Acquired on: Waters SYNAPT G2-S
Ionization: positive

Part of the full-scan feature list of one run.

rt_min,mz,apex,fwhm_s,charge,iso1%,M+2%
11.96,353.208,3.8e2,131,-,-,-
11.96,758.214,3.7e2,24,-,-,-
11.96,240.004,3.6e2,142,-,-,-
11.96,740.753,3.3e2,35,-,-,-
11.96,207.096,2.7e2,31,-,-,-
11.96,241.178,2.6e2,83,-,-,-
11.96,227.129,2.4e2,79,-,-,-
11.96,391.157,2.2e2,24,-,-,-
11.96,595.233,1.8e2,23,-,-,-
12.02,125.107,1.9e3,219,-,-,-
12.02,261.073,2.9e2,67,-,-,-
12.02,148.112,2.8e2,152,-,-,-
12.02,366.139,2.3e2,47,-,-,-
12.02,140.069,2.3e2,43,-,-,-
12.02,126.091,2.1e2,28,-,-,-
12.02,155.118,1.8e2,28,-,-,-
12.02,573.220,1.6e2,31,-,-,-
12.10,750.792,4.8e2,20,-,-,-
12.10,786.831,3.1e2,28,-,-,-
12.10,444.245,2.5e2,44,-,-,-
12.10,204.149,2.4e2,24,-,-,-
12.10,173.107,2.3e2,151,-,-,-
12.10,393.297,2.3e2,31,-,-,-
12.10,247.166,2.1e2,23,-,-,-
12.10,329.229,2.0e2,64,-,-,-
12.10,206.128,1.8e2,31,-,-,-
12.10,358.835,1.5e2,39,-,-,-
12.15,271.154,3.6e2,52,-,-,-
12.15,138.055,3.4e2,39,-,-,-
12.15,802.790,3.3e2,47,-,-,-
12.15,180.114,3.2e2,75,-,-,-
12.15,329.192,2.8e2,88,-,-,-
12.15,808.741,2.5e2,59,-,-,-
12.15,149.073,2.3e2,52,-,-,-
12.15,126.077,1.6e2,56,-,-,-
12.21,141.102,3.2e2,88,-,-,-
12.21,166.134,3.1e2,198,-,-,-
12.21,166.951,2.6e2,146,-,-,-
12.21,361.243,2.3e2,44,-,-,-
12.29,332.329,4.8e2,72,-,-,-
12.29,382.318,4.4e2,56,-,-,-
12.29,190.109,3.0e2,41,-,-,-
12.29,202.135,3.0e2,51,-,-,-
12.29,705.507,2.2e2,51,-,-,-
12.29,204.127,1.8e2,36,-,-,-
12.35,147.092,3.7e2,226,-,-,-
12.35,179.117,3.6e2,83,-,-,-
12.35,130.159,2.9e2,47,-,-,-
12.35,155.154,2.6e2,96,-,-,-
12.35,377.177,2.5e2,64,-,-,-
12.35,420.886,2.4e2,36,-,-,-
12.35,402.815,1.8e2,47,-,-,-
12.42,187.126,1.0e3,131,-,-,-
12.42,163.099,5.8e2,32,-,-,-
12.42,190.134,3.9e2,159,-,-,-
12.42,436.860,3.6e2,31,-,-,-
12.42,133.076,3.5e2,75,-,-,-
12.42,582.854,2.8e2,36,-,-,-
12.42,165.049,2.7e2,24,-,-,-
12.42,380.898,2.4e2,79,-,-,-
12.42,414.270,2.1e2,72,-,-,-
12.42,399.248,1.8e2,41,-,-,-
12.48,333.150,3.2e2,64,-,-,-
12.48,631.274,2.1e2,23,-,-,-
12.56,289.069,6.2e2,84,-,-,-
12.56,761.565,5.0e2,31,-,-,-
12.56,136.087,4.8e2,84,-,-,-
12.56,585.997,4.4e2,23,-,-,-
12.56,347.130,3.5e2,79,-,-,-
12.56,175.122,3.2e2,56,-,-,-
12.56,601.271,3.0e2,23,-,-,-
12.56,576.642,2.8e2,24,-,-,-
12.56,285.130,2.8e2,90,-,-,-
12.56,505.165,2.7e2,83,-,-,-
12.56,556.980,2.7e2,28,-,-,-
12.56,575.945,2.6e2,24,-,-,-
12.56,684.201,2.5e2,44,-,-,-
12.56,294.938,2.3e2,28,-,-,-
12.56,792.770,2.1e2,28,-,-,-
12.56,445.164,2.0e2,33,-,-,-
12.62,111.092,9.2e2,139,-,-,-
12.62,610.955,3.9e2,28,3,90,-
12.62,571.315,3.5e2,36,-,-,-
12.62,620.667,3.5e2,24,-,-,-
12.62,161.107,3.2e2,71,-,-,-
12.62,655.316,3.2e2,20,-,-,-
12.62,122.071,2.1e2,59,-,-,-
12.67,808.401,5.8e2,20,-,-,-
12.67,794.379,5.7e2,28,-,-,-
12.67,830.415,3.9e2,33,-,-,-
12.67,113.071,3.5e2,67,-,-,-
12.67,786.390,3.3e2,28,2,120,-
12.67,595.949,3.1e2,31,-,-,-
12.67,838.899,3.0e2,20,-,-,-
12.67,551.323,2.9e2,43,-,-,-
12.67,275.889,2.9e2,28,-,-,-
12.67,359.201,2.9e2,67,-,-,-
12.67,590.955,2.9e2,20,-,-,-
12.67,352.104,2.8e2,51,-,-,-
12.67,355.290,2.4e2,56,-,-,-
12.67,504.845,2.1e2,100,-,-,-
12.67,605.631,2.1e2,39,-,-,-
12.75,720.347,3.8e2,36,2,86,-
12.75,742.363,3.6e2,43,-,-,-
12.75,681.273,3.3e2,39,-,-,-
12.75,400.217,3.0e2,75,-,-,-
12.75,546.595,2.7e2,23,-,-,-
12.81,122.097,1.1e3,231,-,-,-
12.81,289.125,5.1e2,52,-,-,-
12.81,684.307,4.5e2,28,-,-,-
12.81,277.104,4.4e2,36,-,-,-
12.81,669.379,4.3e2,20,-,-,-
12.81,691.395,4.1e2,28,2,74,-
12.81,303.104,3.5e2,103,-,-,-
12.81,676.322,3.3e2,36,2,77,-
12.89,137.108,9.3e2,228,-,-,-
12.89,109.076,8.3e2,100,-,-,-
12.89,750.348,6.0e2,28,2,97,-
12.89,625.360,4.8e2,20,-,-,-
12.89,552.233,4.2e2,28,-,-,-
12.89,355.283,3.9e2,51,-,-,-
12.89,415.152,3.7e2,16,-,-,-
12.89,698.338,3.4e2,39,-,-,-
12.89,134.096,3.4e2,28,-,-,-
12.89,817.664,3.0e2,36,-,-,-
12.89,662.296,2.6e2,16,-,-,-
12.89,559.815,2.0e2,24,-,-,-
12.95,179.064,1.2e3,243,-,-,-
12.95,603.342,6.6e2,16,-,-,-
12.95,706.324,3.8e2,43,2,84,-
12.95,227.127,3.6e2,33,-,-,-
13.02,381.109,5.2e2,44,-,-,-
13.02,471.261,4.3e2,20,-,-,-
13.02,515.290,3.5e2,15,-,-,-
13.02,630.788,3.3e2,44,-,-,-
13.02,192.138,2.9e2,88,-,-,-
13.02,221.162,2.7e2,100,-,-,-
13.02,441.296,2.6e2,28,-,-,-
13.02,581.331,2.1e2,15,-,-,-
13.08,138.103,1.2e3,236,-,-,-
13.08,152.118,8.2e2,107,-,-,-
13.08,224.029,4.4e2,95,-,-,-
13.08,180.111,4.1e2,36,-,-,-
13.08,168.113,4.1e2,33,-,-,-
13.08,483.176,3.7e2,24,-,-,-
13.14,218.109,5.0e2,56,-,-,-
13.14,194.129,4.1e2,83,-,-,-
13.14,207.125,3.7e2,52,-,-,-
13.14,148.111,2.4e2,31,-,-,-
13.14,274.097,2.3e2,39,-,-,-
13.22,146.980,2.0e3,105,-,-,-
13.22,290.075,9.8e2,56,-,-,-
13.22,110.071,9.5e2,119,-,-,-
13.22,178.123,7.7e2,16,-,-,-
13.22,107.060,7.7e2,20,-,-,-
13.22,271.187,6.9e2,41,-,-,-
13.22,370.867,5.5e2,33,-,-,-
13.22,292.071,5.4e2,36,-,-,-
13.22,305.156,3.0e2,69,-,-,-
13.27,375.214,2.0e3,243,-,-,-
13.27,213.111,1.8e3,23,-,-,-
13.27,361.146,1.6e3,20,-,-,-
13.27,494.808,1.4e3,13,-,-,-
13.27,189.114,1.2e3,23,-,-,-
13.27,166.098,1.0e3,49,-,-,-
13.27,139.915,9.7e2,28,-,-,-
13.27,276.872,9.6e2,13,-,-,-
13.27,100.112,9.2e2,13,-,-,-
13.27,206.886,8.6e2,28,-,-,-
13.27,464.859,8.6e2,13,-,-,-
13.27,479.849,7.0e2,13,-,-,-
13.27,315.179,6.3e2,16,-,-,-
13.27,767.771,5.4e2,20,-,-,-
13.27,835.752,5.0e2,20,-,-,-
13.27,259.916,4.8e2,25,-,-,-
13.27,632.789,4.4e2,20,-,-,-
13.27,824.713,4.2e2,28,-,-,-
13.27,297.239,3.4e2,41,-,-,-
13.27,665.299,3.0e2,28,-,-,-
13.35,260.897,1.4e3,28,-,-,-
13.35,386.842,6.9e2,32,-,-,-
13.35,125.071,6.7e2,56,-,-,-
13.35,259.115,2.4e2,64,-,-,-
13.41,465.171,1.6e3,17,-,-,-
13.49,109.969,2.4e3,16,-,-,-
13.49,133.064,1.5e3,20,-,-,-
13.49,113.940,9.6e2,33,-,-,-
13.49,154.968,8.7e2,20,-,-,-
13.49,115.979,7.5e2,33,-,-,-
13.49,186.900,5.3e2,20,-,-,-
13.55,213.888,1.8e3,12,-,-,-
13.55,197.916,1.7e3,12,-,-,-
13.55,155.964,3.0e2,20,-,-,-
13.61,185.892,6.7e2,31,-,-,-
13.61,139.963,6.1e2,36,-,-,-
13.69,201.887,1.7e3,31,-,-,-
13.69,247.892,1.6e3,31,-,-,-
13.69,279.864,1.2e3,35,1,28,-
13.69,217.860,8.3e2,31,-,-,-
13.69,193.930,5.9e2,51,-,-,-
